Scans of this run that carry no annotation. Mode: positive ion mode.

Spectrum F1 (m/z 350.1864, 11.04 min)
60.9487/31;74.0970/999;77.0627/24;96.0788/151;125.0192/28;132.0552/704

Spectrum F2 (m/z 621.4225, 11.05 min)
74.0970/999;147.1857/109;183.1624/539;185.1594/137

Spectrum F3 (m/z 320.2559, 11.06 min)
74.0970/124;127.8735/52;161.1853/53;303.3199/147;320.2567/999

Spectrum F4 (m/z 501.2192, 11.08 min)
74.0971/999;162.8396/35;216.8758/82;216.9024/186;220.0867/39;228.8266/33;303.3199/72;459.9922/36

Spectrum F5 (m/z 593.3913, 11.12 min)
73.0474/55;74.0971/999;87.0921/32;91.0577/109;147.1857/96;183.1625/460;185.1593/114;285.0102/68;303.3372/41;309.3239/31;310.3101/70;355.0709/41;569.5167/32

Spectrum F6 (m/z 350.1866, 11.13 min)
57.0705/39;62.9177/31;63.0255/32;74.0970/999;75.8861/32;96.0788/184;132.0552/703;217.0792/243;303.3144/48;303.3477/48

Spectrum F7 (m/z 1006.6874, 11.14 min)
74.0971/999;116.9301/16;181.8356/20;183.1621/44;184.1660/24;303.3454/59;358.9960/18;386.2702/108;459.3622/193;857.6140/24

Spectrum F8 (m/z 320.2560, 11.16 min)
74.0968/108;91.0547/59;220.1565/181;282.8513/67;320.2562/999

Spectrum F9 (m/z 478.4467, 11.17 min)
57.0706/72;74.0971/999;212.2475/67;214.1825/57;216.8620/125;216.8881/340;303.3331/124;451.2548/55;475.7297/62

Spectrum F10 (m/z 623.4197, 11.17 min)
57.0707/17;74.0971/999;75.1003/20;147.1857/99;183.1624/407;184.1656/13;185.1594/274;217.9942/12;218.0182/14

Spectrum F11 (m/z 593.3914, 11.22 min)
74.0971/999;147.1852/102;172.2037/40;183.1622/573;185.1593/115;303.3379/49;310.3102/58;589.3842/46

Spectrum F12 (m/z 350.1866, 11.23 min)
55.0130/36;74.0971/999;96.0791/158;132.0552/675

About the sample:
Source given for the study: environmental samples
Instrument: Q Exactive HF
Preparation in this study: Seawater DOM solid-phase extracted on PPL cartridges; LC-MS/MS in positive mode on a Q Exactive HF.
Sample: extract: PPL solid-phase extraction; setting: incubation experiment E2; material: seawater dissolved organic matter; method: LC-MS/MS positive mode, Q Exactive HF
Title: LC-MS/MS based non-targeted metabolomics from PPL solid-phase-extracted DOM from EXPORTS
